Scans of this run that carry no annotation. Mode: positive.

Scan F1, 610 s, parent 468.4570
447.078, 68
440.974, 40
421.265, 44
395.305, 31
359.229, 30
359.198, 46
335.190, 41
293.137, 57
281.176, 100
276.124, 34
219.172, 37
188.103, 36
137.136, 34
100.118, 45

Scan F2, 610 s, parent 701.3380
701.347, 100
673.378, 14
662.395, 23
660.067, 31
652.342, 13
639.309, 13
616.275, 16
586.166, 13
527.330, 14
501.228, 18
470.921, 17
457.150, 14
361.240, 14
210.092, 15

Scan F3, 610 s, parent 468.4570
429.234, 29
427.197, 29
420.350, 93
387.136, 45
386.308, 29
371.165, 100
371.153, 71
352.967, 41
341.146, 46
335.160, 42
282.952, 27
198.966, 29
113.107, 32
109.064, 32

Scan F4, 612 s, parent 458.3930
417.165, 4
340.332, 15
339.328, 100
83.081, 4

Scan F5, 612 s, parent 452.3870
412.208, 5
371.166, 100
370.339, 8
335.070, 6
242.199, 10
128.069, 8
111.049, 4

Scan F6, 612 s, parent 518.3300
501.321, 26
477.337, 100
477.317, 34
457.339, 75
416.284, 28
414.321, 26
400.806, 40
396.124, 31
392.270, 41
377.702, 65
308.736, 76
281.129, 35
141.030, 25
139.079, 32

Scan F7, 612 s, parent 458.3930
422.402, 10
417.176, 4
359.254, 4
340.330, 38
339.340, 63
339.325, 100
307.180, 6
235.136, 5
165.087, 5
133.094, 6
125.106, 4
111.092, 9
97.072, 4

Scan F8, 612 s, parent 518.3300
501.315, 51
500.338, 51
477.335, 38
457.346, 39
457.332, 33
431.224, 24
394.793, 25
394.197, 25
393.145, 24
384.851, 100
379.161, 39
363.257, 28
277.172, 22
231.156, 29

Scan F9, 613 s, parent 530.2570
530.260, 62
498.299, 73
490.267, 26
473.186, 25
449.055, 24
367.133, 41
366.149, 100
322.147, 24
300.785, 24
292.235, 25
271.149, 28
211.092, 33
210.083, 42
103.040, 25

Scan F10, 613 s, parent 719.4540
719.458, 100
705.657, 12
679.338, 14
678.983, 25
633.400, 15
518.123, 16
510.493, 11
423.035, 11
372.159, 19
371.159, 68
365.139, 14
229.151, 11
222.073, 11
107.974, 11

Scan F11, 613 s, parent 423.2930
383.217, 28
383.198, 14
382.192, 11
376.323, 100
360.267, 23
341.306, 11
341.294, 9
337.220, 13
311.104, 16
281.188, 96
263.173, 9
229.009, 12
119.088, 13
111.118, 8

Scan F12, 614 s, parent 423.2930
383.188, 19
381.211, 9
377.330, 23
376.337, 15
376.318, 100
364.239, 11
336.203, 9
282.195, 10
281.193, 48
281.181, 60
263.180, 64
263.168, 18
239.245, 10
105.039, 11

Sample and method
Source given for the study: cover crops
Preparation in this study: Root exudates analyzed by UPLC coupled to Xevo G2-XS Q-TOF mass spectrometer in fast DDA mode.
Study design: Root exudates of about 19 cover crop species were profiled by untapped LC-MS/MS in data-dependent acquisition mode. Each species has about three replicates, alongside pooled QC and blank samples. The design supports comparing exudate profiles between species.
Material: root exudate
Project: CoverCrop RootExudates LCMS/MS DDA
Accession: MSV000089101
